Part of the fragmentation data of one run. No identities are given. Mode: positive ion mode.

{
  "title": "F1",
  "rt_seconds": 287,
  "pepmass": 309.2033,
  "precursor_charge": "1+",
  "mz_array": [57.0550,59.0020,81.0380,90.9070,102.0191,117.1411,123.1021,143.0341,152.9540,158.9691,172.8991,179.1471,291.0201],
  "intensity_array": [159,1000,26,46,30,62,56,47,23,21,21,33,21]
}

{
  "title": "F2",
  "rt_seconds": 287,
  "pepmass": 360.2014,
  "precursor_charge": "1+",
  "mz_array": [54.9141,68.9560,72.9170,88.0561,90.9630,99.0191,99.9890,101.1230,102.1360,105.0280,114.9950,123.0041,142.0510,159.0270,162.0801,162.9921,163.9900,216.2160,260.1820,271.0881,315.3641,342.1580],
  "intensity_array": [116,108,178,94,88,812,376,289,625,139,240,258,314,146,84,1000,105,89,182,230,77,129]
}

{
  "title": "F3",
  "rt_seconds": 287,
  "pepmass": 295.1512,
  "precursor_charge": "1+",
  "mz_array": [56.9611,73.0161,81.0900,84.0990,91.0100,93.0550,102.1020,123.0900,143.0600,158.9310,202.0350,216.1000,225.0020,227.0040,228.8951],
  "intensity_array": [32,107,48,31,379,20,51,74,30,20,58,54,1000,188,21]
}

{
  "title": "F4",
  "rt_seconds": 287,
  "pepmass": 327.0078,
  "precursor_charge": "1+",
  "mz_array": [57.0061,72.9940,81.0040,84.0811,91.0880,98.9560,123.0980,126.9241,142.9831,144.8400,153.1000,158.9420,187.0711,201.9580,216.0201,221.1330,224.9890,233.1171,234.1110,238.9641,251.9920,295.1920],
  "intensity_array": [105,100,97,76,95,334,88,40,65,40,58,56,51,120,53,951,344,105,136,1000,55,42]
}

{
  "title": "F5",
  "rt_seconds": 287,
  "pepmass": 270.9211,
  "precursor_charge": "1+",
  "mz_array": [54.9020,56.9651,57.8960,69.0401,81.0930,82.9440,88.0910,88.9230,100.9180,102.0190,104.9670,109.1340,123.0240,130.1171,142.0640,164.9820,187.1510,202.0051,211.0611,228.8330,229.1630,235.0261],
  "intensity_array": [201,227,233,146,219,197,567,163,193,184,240,197,174,498,1000,160,131,147,200,226,241,167]
}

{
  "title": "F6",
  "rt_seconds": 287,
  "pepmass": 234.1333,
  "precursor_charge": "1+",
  "mz_array": [56.9760,61.9680,69.0351,81.0080,84.0150,84.9910,86.0480,95.0971,101.1270,102.0790,109.1490,119.0811,123.1090,133.0870,158.9640,161.1310,163.1730,175.1060,179.1201,189.1640,217.1400,218.1120],
  "intensity_array": [1000,32,51,91,22,30,237,74,49,200,40,34,189,31,29,35,24,27,926,24,46,36]
}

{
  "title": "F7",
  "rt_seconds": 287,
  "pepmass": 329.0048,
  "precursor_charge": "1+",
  "mz_array": [56.9301,91.0601,98.9911,109.0690,112.0111,123.1651,137.1510,149.0200,164.9860,175.0831,187.9490,206.0830,222.1890,223.0350,226.2700,226.9041,229.9670,239.1481,241.1730,257.9700,267.0020,301.9550],
  "intensity_array": [52,1000,321,89,46,46,48,284,61,97,84,55,107,185,51,75,50,83,332,46,47,55]
}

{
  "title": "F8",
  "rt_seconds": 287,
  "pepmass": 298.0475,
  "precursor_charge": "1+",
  "mz_array": [54.9210,56.9710,73.0391,86.9910,88.0930,91.9611,99.0220,121.0080,156.8950,164.0620,181.9051,205.0720,216.0200,219.0620,225.9990,227.1691,227.9780,228.8761,256.0210,265.7380,280.0461,284.0640],
  "intensity_array": [296,501,238,183,152,149,216,194,178,1000,128,125,208,141,435,601,762,160,143,126,134,268]
}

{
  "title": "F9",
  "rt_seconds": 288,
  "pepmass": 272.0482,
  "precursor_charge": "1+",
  "mz_array": [57.0130,58.0010,81.0260,83.1190,84.0091,85.0670,88.0060,94.9811,98.9901,102.0980,114.9760,131.0710,141.9610,142.9380,144.9470,153.0640,164.0620,202.0310,221.9651,226.0191,229.9920,248.8570],
  "intensity_array": [253,371,224,124,177,169,77,98,114,310,90,86,105,137,97,146,1000,124,91,94,111,124]
}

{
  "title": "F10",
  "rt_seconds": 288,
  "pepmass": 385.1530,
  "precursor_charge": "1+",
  "mz_array": [72.9901,91.0160,98.9811,102.1100,148.9230,150.9531,162.0050,166.9130,168.9840,221.0570,223.0960,225.0500,226.1231,227.0110,238.9480,239.9851,240.8581,246.1191,297.1190,299.1950,299.9300,300.8540],
  "intensity_array": [295,286,133,97,189,142,95,275,116,200,262,645,385,1000,266,115,324,144,158,105,94,307]
}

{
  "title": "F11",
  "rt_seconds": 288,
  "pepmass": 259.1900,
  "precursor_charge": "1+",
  "mz_array": [57.0230,86.0310,99.0530,101.0880,109.0421,111.0260,129.0251,133.0830,141.9451,146.9241,156.9800,159.0220,166.9750,174.8220,175.1610,183.0100,185.0481,212.9730,215.0810,231.1730,241.0070,259.1880],
  "intensity_array": [276,123,175,267,144,354,293,248,150,170,166,617,366,153,208,163,189,491,808,147,282,1000]
}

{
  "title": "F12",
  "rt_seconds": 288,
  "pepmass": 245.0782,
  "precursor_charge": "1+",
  "mz_array": [54.9110,84.0031,84.8761,86.0020,99.0391,101.9971,112.9520,126.0671,139.9970,144.9660,161.0171,163.0101,165.9280,174.0161,202.0770,204.0090,222.0960],
  "intensity_array": [76,112,63,33,76,38,21,27,37,90,28,43,30,39,48,1000,788]
}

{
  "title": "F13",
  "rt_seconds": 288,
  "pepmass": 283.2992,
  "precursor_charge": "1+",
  "mz_array": [54.9240,88.1040,142.0441],
  "intensity_array": [107,360,1000]
}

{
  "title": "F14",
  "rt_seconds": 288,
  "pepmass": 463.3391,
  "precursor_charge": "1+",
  "mz_array": [73.0620,74.0041,91.1050,91.9991,148.9291,149.9941,167.0590,168.0440,169.1811,223.2400,226.9610,325.9891,341.9890,344.1281,358.0861,359.0220,360.0001,430.0280,430.3770,445.8620,446.2470,463.3411],
  "intensity_array": [187,30,176,41,120,43,119,29,34,42,45,29,217,37,37,505,1000,499,78,75,44,584]
}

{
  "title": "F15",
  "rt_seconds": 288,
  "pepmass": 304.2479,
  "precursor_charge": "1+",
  "mz_array": [54.9140,69.0680,70.9910,81.1140,97.1151,99.0670,111.0851,113.0240,117.1341,123.0830,143.0760,152.8981,163.1360,199.1831,202.0970,203.8941,214.8970,222.0871,286.2000,286.8950],
  "intensity_array": [48,416,51,67,23,116,1000,170,28,41,60,26,24,60,21,44,52,29,42,23]
}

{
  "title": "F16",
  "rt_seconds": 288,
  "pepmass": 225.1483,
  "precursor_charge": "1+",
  "mz_array": [54.9361,56.9750,69.0031,70.9300,79.0110,81.0281,83.1110,95.0730,99.0800,100.0400,104.9921,107.1000,109.0660,123.1090,137.0730,147.0390,164.9680,168.8941,179.1430,197.0121,207.0050],
  "intensity_array": [1000,59,46,21,102,387,22,54,45,21,482,21,32,26,25,101,25,21,23,93,32]
}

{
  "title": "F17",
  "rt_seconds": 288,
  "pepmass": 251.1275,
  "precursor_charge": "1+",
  "mz_array": [56.9580,58.9701,85.0710,95.0200,98.9800,105.0470,109.1091,117.1471,120.0460,121.0760,123.0320,135.0930,148.9850,151.9620,153.0130,163.0790,175.1281,177.0600,191.0311,194.9180,227.8690,233.1310],
  "intensity_array": [99,1000,23,77,205,27,31,37,89,26,33,28,223,28,53,37,28,27,39,34,42,158]
}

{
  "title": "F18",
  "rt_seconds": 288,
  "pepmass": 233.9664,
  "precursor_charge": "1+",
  "mz_array": [44.9790,55.0270,71.0911,83.0411,84.0011,84.9591,88.9910,93.0120,99.1030,101.0410,102.0510,111.0340,116.9411,122.9821,129.0191,147.0090,154.9790,172.9771,192.9821,198.9971,210.8871,217.1040],
  "intensity_array": [242,189,92,209,110,287,186,97,100,153,52,754,52,100,93,69,704,918,70,152,237,1000]
}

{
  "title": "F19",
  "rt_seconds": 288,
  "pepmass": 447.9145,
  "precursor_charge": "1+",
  "mz_array": [73.0991,74.8790,91.0040,99.0030,142.0871,149.0860,208.9001,210.9091,291.9750,319.1331,320.9220,326.0150,331.9900,334.9720,343.9220,360.0520,361.7840,362.2130,406.9290,408.1640,412.9860,431.1111],
  "intensity_array": [83,188,240,1000,67,84,645,132,97,85,270,77,73,140,131,225,233,97,61,73,97,98]
}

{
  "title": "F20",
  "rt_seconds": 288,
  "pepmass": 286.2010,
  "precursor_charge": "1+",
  "mz_array": [56.9831,69.0360,71.0431,82.9451,85.0100,86.1200,98.9690,111.1181,123.1130,126.1660,145.0311,153.0430,162.9490,164.0471,216.9221,219.0410,225.9941,233.0430,244.0441,245.0141,269.8150,270.2000],
  "intensity_array": [1000,358,274,285,583,604,214,265,254,241,294,339,405,377,250,265,408,237,342,261,221,588]
}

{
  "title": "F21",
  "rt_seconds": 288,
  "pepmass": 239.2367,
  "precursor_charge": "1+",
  "mz_array": [56.9180,59.0140,69.0490,71.0140,73.0480,81.0551,82.9730,88.9850,91.0701,95.0490,104.9630,109.1400,111.0260,123.0871,133.1470,137.0150,149.1221,151.1520,163.0520,179.0931,197.2340,221.0370],
  "intensity_array": [243,178,80,100,383,127,104,524,749,144,448,182,114,245,117,128,194,85,174,122,92,1000]
}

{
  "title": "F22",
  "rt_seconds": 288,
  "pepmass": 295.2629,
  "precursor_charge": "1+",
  "mz_array": [56.9310,58.9230,73.0250,81.0630,90.9861,102.0180,123.1620,159.0450,202.0760,225.0260,226.9880,229.0660],
  "intensity_array": [42,20,241,31,243,22,44,20,36,1000,169,22]
}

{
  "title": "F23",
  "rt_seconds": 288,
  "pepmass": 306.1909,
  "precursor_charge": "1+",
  "mz_array": [57.0140,69.0780,73.1070,99.0681,113.1181,123.0451,128.9500,136.1310,144.8870,164.0211,164.9651,182.9131,188.9901,200.0701,200.8380,202.0170,215.0540,260.2141,269.9930,278.2280,287.7510,288.2650],
  "intensity_array": [89,57,78,1000,101,60,35,36,40,454,563,318,42,34,65,82,57,46,49,45,32,105]
}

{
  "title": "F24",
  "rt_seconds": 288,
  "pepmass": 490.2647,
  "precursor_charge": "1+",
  "mz_array": [98.9780,102.0700,111.1180,127.1380,129.0920,246.0030,264.8690,266.0780,273.1330,280.3400,313.2590,326.1840,348.8891,401.2600,401.8890,419.6930,434.0800,436.0331,441.0030,445.0110,446.3140,486.0410],
  "intensity_array": [1000,442,97,85,116,402,143,177,87,111,219,131,233,209,94,89,104,104,103,133,118,114]
}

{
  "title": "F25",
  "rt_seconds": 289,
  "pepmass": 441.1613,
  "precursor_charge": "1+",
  "mz_array": [99.0760,101.9810,119.1150,128.1160,135.0430,140.0840,153.1000,181.0980,184.1890,203.1601,235.0680,315.1331,341.2530,352.1211,373.1510],
  "intensity_array": [1000,141,45,30,22,38,32,55,95,21,20,34,75,430,25]
}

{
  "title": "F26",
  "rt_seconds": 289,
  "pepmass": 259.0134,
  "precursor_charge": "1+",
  "mz_array": [54.8941,56.9790,57.9520,86.0120,95.1290,98.9420,100.9781,105.1080,129.0610,130.0130,157.0340,158.9451,168.9361,175.1620,185.0670,189.0000,212.8820,214.9670,217.2681,230.8840,241.1140,259.0160],
  "intensity_array": [297,281,336,288,174,346,353,150,548,175,183,675,176,450,337,289,367,598,184,144,250,1000]
}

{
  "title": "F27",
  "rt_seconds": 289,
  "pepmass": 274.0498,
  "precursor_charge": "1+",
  "mz_array": [56.9740,84.9400,99.0011,142.1610,164.0280,168.9390,174.1081,176.0980,184.1950,190.8331,201.0900,202.0210,204.0370,212.0851,220.0500,221.0490,221.8501,230.0981,232.9730,239.1600,248.1330,256.1780],
  "intensity_array": [46,42,55,96,272,43,129,36,48,55,40,1000,99,58,541,46,83,58,189,42,37,79]
}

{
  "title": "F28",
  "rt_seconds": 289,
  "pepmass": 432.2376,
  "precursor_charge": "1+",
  "mz_array": [69.0010,72.9000,73.9620,99.0770,114.9840,119.0620,135.1371,149.0881,158.9000,209.0150,281.2300,290.9351,339.9830,345.9720,349.0851,360.0211,361.1471,361.9720,364.2740,378.0670,397.3530,414.1201],
  "intensity_array": [48,32,21,76,27,1000,305,31,24,34,28,30,24,21,32,43,24,117,40,33,42,60]
}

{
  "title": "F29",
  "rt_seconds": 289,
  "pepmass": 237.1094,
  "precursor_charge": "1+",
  "mz_array": [56.9950,58.9550,69.0010,90.9020,93.0350,95.0370,97.0510,107.0660,109.0021,121.1040,123.0061,133.1230,135.0950,137.0370,149.1630,160.9510,177.1730,179.1981,181.1071,191.1551,201.0911,219.1920],
  "intensity_array": [345,768,352,1000,513,460,312,704,411,626,346,326,294,251,406,343,254,264,272,306,248,268]
}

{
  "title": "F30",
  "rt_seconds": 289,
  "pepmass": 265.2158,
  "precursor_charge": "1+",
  "mz_array": [56.9481,61.9620,72.9150,83.0240,83.9180,95.1080,98.9840,100.1230,102.0820,116.9000,123.1270,145.0181,147.0580,149.0541,159.0270,163.0231,193.1410,202.2490,204.9770,215.1740,223.0990,224.1950],
  "intensity_array": [488,204,174,190,274,160,461,145,1000,172,721,702,144,263,363,199,154,148,149,162,213,226]
}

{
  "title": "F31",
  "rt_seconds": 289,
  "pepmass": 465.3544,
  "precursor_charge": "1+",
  "mz_array": [148.9050,149.9780,167.0941,169.1411,217.1420,223.1431,223.9451,234.1601,262.1501,327.3591,334.8710,335.2631,339.1960,342.2280,344.0160,358.9970,359.9820,361.0380,362.0981,416.7601,418.7910,432.0610],
  "intensity_array": [229,55,51,66,49,83,111,84,124,49,78,74,82,114,84,58,171,526,1000,54,57,610]
}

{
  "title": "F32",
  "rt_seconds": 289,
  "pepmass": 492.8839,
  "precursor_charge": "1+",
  "mz_array": [80.9290,90.9800,220.9971,288.8460,289.1770,352.0930,355.0580,356.8291,374.9260,375.3210,385.1850,385.7211,389.0360,391.4720,393.1480,396.9621,415.8921,424.8851,428.7330,437.2280,442.9441,456.6680],
  "intensity_array": [182,175,518,1000,204,102,78,136,87,72,153,216,83,85,100,87,87,83,74,101,224,141]
}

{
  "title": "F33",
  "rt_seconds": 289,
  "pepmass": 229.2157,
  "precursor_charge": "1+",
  "mz_array": [54.9241,57.0080,67.0841,69.0151,70.9831,84.9721,87.9650,89.0811,95.0010,96.9501,98.9631,100.1070,105.1060,108.0041,109.0341,114.0021,114.9810,123.0481,142.0850,150.9830,200.9870,211.1500],
  "intensity_array": [99,51,34,249,32,38,87,32,57,42,32,1000,47,271,39,173,136,50,60,106,50,33]
}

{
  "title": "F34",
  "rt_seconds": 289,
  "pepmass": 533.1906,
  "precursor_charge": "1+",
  "mz_array": [73.0250,91.0990,148.9881,166.9230,221.1670,222.0850,222.9920,224.8690,226.0090,227.1261,239.0360,239.7541,240.1501,269.7881,281.9801,295.0900,296.0821,299.0180,299.8780,300.2450,355.9160,389.8520],
  "intensity_array": [253,383,562,225,860,703,121,854,289,214,872,306,1000,120,150,215,208,258,491,273,177,135]
}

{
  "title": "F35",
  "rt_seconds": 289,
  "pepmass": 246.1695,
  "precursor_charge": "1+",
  "mz_array": [54.9181,56.9420,86.0590,100.0810,107.0290,108.9910,120.9821,123.0711,130.9900,133.0570,149.0201,162.9510,164.9551,167.9410,173.0540,174.9940,187.2310,189.2121,204.0410,219.1220,224.0730,229.1730],
  "intensity_array": [78,23,69,480,35,63,50,24,57,26,37,29,26,61,26,59,26,28,58,71,1000,41]
}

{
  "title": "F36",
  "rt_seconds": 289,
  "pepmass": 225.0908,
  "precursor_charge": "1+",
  "mz_array": [54.9591,57.0100,68.9780,73.0331,83.0721,84.9221,85.9810,90.9611,95.0741,102.9901,107.0491,109.0800,121.1131,123.1640,135.0111,151.0250,185.1810,209.1000],
  "intensity_array": [1000,50,37,212,519,134,28,311,25,30,24,22,34,22,24,21,20,45]
}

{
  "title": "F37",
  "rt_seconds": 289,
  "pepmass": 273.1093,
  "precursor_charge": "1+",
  "mz_array": [56.9501,69.0170,80.9180,90.9101,95.1221,109.1120,111.0770,123.0480,135.1530,142.9960,159.0151,161.0231,163.0550,177.0450,187.0850,189.0910,191.1711,197.0480,199.0270,217.1980,231.1631,255.2180],
  "intensity_array": [231,194,258,329,375,259,246,208,431,1000,287,218,201,228,269,333,264,206,417,304,230,819]
}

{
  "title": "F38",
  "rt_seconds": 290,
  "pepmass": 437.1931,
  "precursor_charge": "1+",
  "mz_array": [90.9520,107.0390,108.9330,111.9960,134.9160,148.9571,158.9360,213.9130,221.9940,238.2200,284.7480,291.2700,296.8000,301.2590,319.8560,336.1641,338.2470,343.3100,369.9390,392.0120,420.3500,421.1860],
  "intensity_array": [708,425,1000,410,341,352,385,285,303,351,507,497,700,919,328,735,830,296,463,348,495,516]
}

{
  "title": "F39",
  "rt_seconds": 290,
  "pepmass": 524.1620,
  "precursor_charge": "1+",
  "mz_array": [107.8690,114.9711,120.8901,136.8390,145.1030,149.1091,181.0261,184.1440,303.0310,309.1081,311.3150,331.8070,340.7390,358.2810,359.1081,360.3250,395.8550,400.7570,409.3480,429.1870,460.2380,472.6891],
  "intensity_array": [191,163,192,216,178,162,154,264,360,163,229,210,164,246,1000,161,260,200,147,570,165,190]
}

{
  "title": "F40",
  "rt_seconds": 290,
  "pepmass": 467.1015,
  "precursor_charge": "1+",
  "mz_array": [102.0381,215.0410,216.1020,225.2830,239.1740,325.8160,330.7750,331.3751,342.8071,344.7151,347.2161,348.7290,350.1350,360.8541,361.3920,380.9410,395.0831,398.9150,403.2540,411.2071,432.0831,437.3880],
  "intensity_array": [388,319,520,455,291,377,1000,396,490,396,333,625,290,501,323,274,319,698,441,501,260,268]
}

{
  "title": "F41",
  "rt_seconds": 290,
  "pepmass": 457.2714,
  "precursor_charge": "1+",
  "mz_array": [61.9821,80.9320,102.0721,123.0701,145.0900,184.1240,202.1420,203.0920,246.0621,246.9910,256.7390,284.7050,285.1670,302.2381,306.9001,334.6570,335.2491,357.1640,385.3440,386.1170,406.6520,407.2330],
  "intensity_array": [132,137,1000,369,100,205,352,84,423,122,89,95,477,83,97,259,881,244,77,95,112,537]
}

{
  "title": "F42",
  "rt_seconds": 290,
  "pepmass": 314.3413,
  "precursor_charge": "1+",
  "mz_array": [56.9980,69.0380,79.1060,81.0341,91.0871,92.0751,97.1080,99.1000,100.0470,123.1030,142.0950,148.9581,149.9451,153.0601,202.0070,225.0020,225.9680],
  "intensity_array": [68,23,22,324,1000,563,22,82,21,25,21,389,298,34,20,674,52]
}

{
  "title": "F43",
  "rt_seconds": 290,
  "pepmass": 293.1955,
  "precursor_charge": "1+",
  "mz_array": [56.9711,58.9230,69.0590,89.0180,101.0920,101.9960,138.8921,152.8560,157.0520,160.9650,164.0280,171.0591,175.1651,201.9390,221.1440,221.9990,225.9870,237.9500,238.2570,247.8841,252.2351,276.1180],
  "intensity_array": [68,51,29,62,145,141,27,64,140,86,1000,249,39,47,75,32,27,49,53,49,31,51]
}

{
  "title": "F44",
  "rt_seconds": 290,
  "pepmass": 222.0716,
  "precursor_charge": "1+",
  "mz_array": [73.0310,74.0380,91.0440,92.0160,100.1260,166.0670,202.0931,204.0941],
  "intensity_array": [185,108,212,104,40,44,35,1000]
}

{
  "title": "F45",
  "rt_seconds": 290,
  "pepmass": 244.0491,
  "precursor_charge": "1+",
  "mz_array": [56.9861,61.9620,72.9770,81.0370,83.0260,84.0131,84.9581,86.9520,102.9740,103.9840,122.9580,124.1450,131.9391,141.1030,144.1270,145.1031,159.9211,164.0790,202.0270,202.9711,215.9780,226.0740],
  "intensity_array": [140,64,210,80,1000,64,860,80,269,81,98,63,68,57,107,56,265,300,108,66,92,381]
}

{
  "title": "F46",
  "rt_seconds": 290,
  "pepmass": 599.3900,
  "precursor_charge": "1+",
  "mz_array": [81.0170,102.0670,158.8750,166.0520,184.0620,202.0910,216.0720,284.1450,285.0881,298.2240,302.2010,385.2740,416.1920,440.9180,459.3411,467.2561,499.2520,499.5730,500.1530,509.5860],
  "intensity_array": [30,251,31,51,851,35,534,25,54,1000,111,330,51,32,48,31,208,53,23,21]
}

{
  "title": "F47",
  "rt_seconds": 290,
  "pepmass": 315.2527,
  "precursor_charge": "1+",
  "mz_array": [54.8970,56.9131,61.9581,71.0910,81.0301,91.0181,92.0490,93.0220,102.0240,121.0510,123.1300,139.0831,143.0141,145.1770,148.9880,150.9650,185.1810,193.1760,202.1580,203.1310,226.0970,246.1351],
  "intensity_array": [195,245,99,149,337,471,259,114,1000,191,504,391,128,138,349,109,93,222,247,431,203,213]
}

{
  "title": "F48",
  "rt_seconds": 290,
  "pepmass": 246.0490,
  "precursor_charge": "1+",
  "mz_array": [55.0421,56.9570,68.9870,73.0440,83.0281,84.0310,99.0550,102.0800,111.0890,115.0630,126.9650,129.0170,146.1210,159.9371,161.9960,164.0090,169.0421,202.0410,204.0360,205.0561,222.0390,223.0670],
  "intensity_array": [328,168,539,183,366,271,254,491,452,1000,173,182,191,199,482,754,152,215,306,626,250,473]
}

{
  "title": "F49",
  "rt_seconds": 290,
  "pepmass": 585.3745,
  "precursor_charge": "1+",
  "mz_array": [83.9451,102.0401,123.0170,166.0061,184.1310,202.0611,246.0950,284.1461,285.0220,302.0710,345.2230,355.7990,357.8060,367.4380,385.1790,402.2560,431.9190,445.1681,460.9230,467.5360,485.2261,525.7800],
  "intensity_array": [264,405,253,100,933,854,179,1000,138,474,98,95,177,131,249,167,99,123,142,180,484,127]
}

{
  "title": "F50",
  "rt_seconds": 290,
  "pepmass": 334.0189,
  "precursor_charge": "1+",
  "mz_array": [84.9991,99.0550,101.0731,122.8500,148.1290,161.9810,164.0520,192.8871,209.8700,210.2200,210.8700,224.8471,228.7970,229.1170,235.0671,244.2930,249.2740,253.0680,262.1971,288.3600,289.9661,292.1550],
  "intensity_array": [99,51,46,51,30,42,113,148,26,47,1000,31,106,29,40,28,37,27,33,37,53,27]
}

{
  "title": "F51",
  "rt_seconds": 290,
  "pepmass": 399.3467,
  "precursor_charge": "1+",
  "mz_array": [54.9680,56.9691,57.9670,70.9930,83.1050,85.0990,87.9390,98.9330,101.0340,101.9660,111.0340,112.0550,129.1090,142.9140,144.0090,146.9401,198.9780,200.0710,214.1020,214.8541,258.9700,299.3060],
  "intensity_array": [171,446,189,299,168,364,229,140,442,223,354,153,259,121,115,137,1000,361,94,94,545,147]
}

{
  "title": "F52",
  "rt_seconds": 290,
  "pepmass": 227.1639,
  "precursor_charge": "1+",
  "mz_array": [54.9981,69.0571,73.0051,80.9731,84.9250,85.9390,90.9700,102.9370,107.1421,121.0111,203.9741,209.0540],
  "intensity_array": [1000,28,170,21,166,23,286,28,22,29,26,46]
}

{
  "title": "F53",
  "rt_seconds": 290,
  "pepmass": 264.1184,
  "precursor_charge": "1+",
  "mz_array": [56.9580,81.0030,95.0640,99.9530,100.9470,101.9280,107.0320,119.0320,123.1431,144.0281,176.1340,202.1970,203.9840,209.7981,221.2630,222.0410,222.8070,234.0560,236.0621,241.0421,246.0690,247.0051],
  "intensity_array": [82,100,60,63,57,188,41,36,81,116,45,40,644,37,43,1000,40,50,78,51,170,56]
}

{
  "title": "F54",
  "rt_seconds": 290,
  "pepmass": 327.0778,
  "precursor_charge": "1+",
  "mz_array": [56.9711,70.9261,73.0230,81.0210,91.0350,99.0140,123.0871,143.0510,144.8790,159.0410,186.9900,192.2221,201.9760,216.0180,221.0640,225.0040,227.0200,227.9311,234.1060,239.1260,244.8371,252.0321],
  "intensity_array": [119,46,120,98,87,344,105,60,40,43,79,44,82,63,657,322,50,52,61,1000,47,46]
}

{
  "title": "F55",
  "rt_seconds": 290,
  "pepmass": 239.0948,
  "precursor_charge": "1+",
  "mz_array": [44.9020,58.9940,59.9710,73.0200,86.0530,89.0081,91.0750,98.9620,102.9941,106.0420,117.0000,124.8440,125.9690,127.0331,135.0430,155.8790,158.0470,183.8911,193.9481,211.8910,221.9000,222.2270],
  "intensity_array": [239,443,278,484,1000,349,389,714,162,246,739,460,548,156,313,456,377,418,323,252,760,551]
}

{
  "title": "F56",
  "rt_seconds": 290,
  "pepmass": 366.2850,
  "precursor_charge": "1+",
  "mz_array": [56.9400,58.9570,84.0710,87.9850,98.9890,100.9800,104.0351,115.0170,136.9400,149.0420,157.1821,163.9921,206.0450,211.1470,218.9521,237.1930,264.1291,285.0451,319.7621,334.8620,337.9341,348.0590],
  "intensity_array": [853,1000,147,332,197,933,104,168,111,131,209,428,112,96,96,143,266,98,182,159,203,190]
}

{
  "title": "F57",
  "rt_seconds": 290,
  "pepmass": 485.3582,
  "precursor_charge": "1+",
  "mz_array": [102.0701,139.9470,155.9190,184.2270,185.1620,193.0470,202.2600,216.2381,220.8090,244.0580,245.0550,262.2551,262.9780,263.3140,301.9740,302.9781,304.0790,307.0750,328.2560,337.2820,346.3510,452.0871],
  "intensity_array": [507,84,209,211,1000,125,130,76,91,97,82,155,387,131,102,126,88,168,88,94,236,114]
}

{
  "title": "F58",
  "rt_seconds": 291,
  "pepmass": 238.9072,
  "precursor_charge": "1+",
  "mz_array": [56.9990,58.9310,68.9941,80.9730,89.0001,91.0461,95.0580,96.9860,105.0760,109.0571,121.0830,123.1650,133.0970,139.0181,148.9561,167.0350,179.0770,182.9860,192.9280,203.1640,221.0051,221.9800],
  "intensity_array": [124,140,48,49,391,931,111,66,420,63,128,83,144,53,50,65,89,101,100,91,1000,55]
}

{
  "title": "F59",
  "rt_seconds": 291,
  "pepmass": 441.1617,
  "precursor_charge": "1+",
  "mz_array": [84.1030,98.9750,102.1301,103.0640,123.1070,124.1500,158.8420,184.1420,202.2000,216.1440,217.1681,234.1620,250.1561,265.1521,284.1980,284.6940,285.1610,334.6770,335.1920,385.2300,391.7420,392.3080],
  "intensity_array": [77,228,553,69,507,85,85,227,256,683,122,139,117,66,131,231,426,383,1000,99,131,247]
}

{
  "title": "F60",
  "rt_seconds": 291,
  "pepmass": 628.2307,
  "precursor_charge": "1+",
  "mz_array": [169.0130,184.1410,221.0241,222.8691,223.2081,226.1390,226.9951,229.0771,239.2681,239.9681,240.9920,296.7560,297.0920,299.0401,300.9911,315.3250,354.9241,356.8600,371.2320,371.9961,372.8941,375.6991],
  "intensity_array": [253,315,439,855,286,679,573,291,420,561,323,349,626,1000,364,290,410,253,409,472,453,258]
}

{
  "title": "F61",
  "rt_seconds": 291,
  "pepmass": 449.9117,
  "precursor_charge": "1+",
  "mz_array": [73.0090,91.0450,93.1140,98.9820,102.1310,112.9061,179.1210,209.0430,210.9180,213.1441,234.1870,239.0700,284.9200,313.6941,320.9500,322.9460,335.0130,342.8480,355.1640,373.3650,388.8360,414.1490],
  "intensity_array": [118,305,144,1000,180,133,121,612,327,135,126,119,340,143,353,300,192,318,547,104,117,128]
}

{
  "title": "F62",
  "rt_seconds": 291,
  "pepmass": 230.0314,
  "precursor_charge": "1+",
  "mz_array": [54.9400,56.9650,70.0111,81.0241,85.9961,88.9530,96.1240,96.9870,100.0690,101.0631,107.0440,109.0061,111.0551,114.9631,148.0510,173.9640,184.0740,186.0380,195.0360,201.9330,211.9860,219.9150],
  "intensity_array": [197,105,157,113,174,529,120,159,600,309,154,215,122,122,278,202,243,531,182,1000,778,179]
}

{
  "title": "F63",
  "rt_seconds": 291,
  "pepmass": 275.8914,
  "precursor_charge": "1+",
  "mz_array": [58.0450,90.8891,99.0501,100.1321,107.0261,120.9811,123.0720,127.0611,130.1220,143.0080,147.0271,158.8910,202.1190,203.1231,204.1021,206.8440,222.0370,223.0451,230.0750,230.9131,247.8331,258.1130],
  "intensity_array": [41,163,397,58,35,33,77,47,45,33,60,51,85,39,1000,37,965,56,83,44,36,64]
}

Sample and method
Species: Homo sapiens
Instrument: Orbitrap Eclipse
Material: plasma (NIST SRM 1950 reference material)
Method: MS/MS in quadrupole linear ion trap
Data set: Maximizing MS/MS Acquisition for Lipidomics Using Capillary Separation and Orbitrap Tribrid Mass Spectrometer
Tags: lipidomics, nanoLC, tribrid instrument
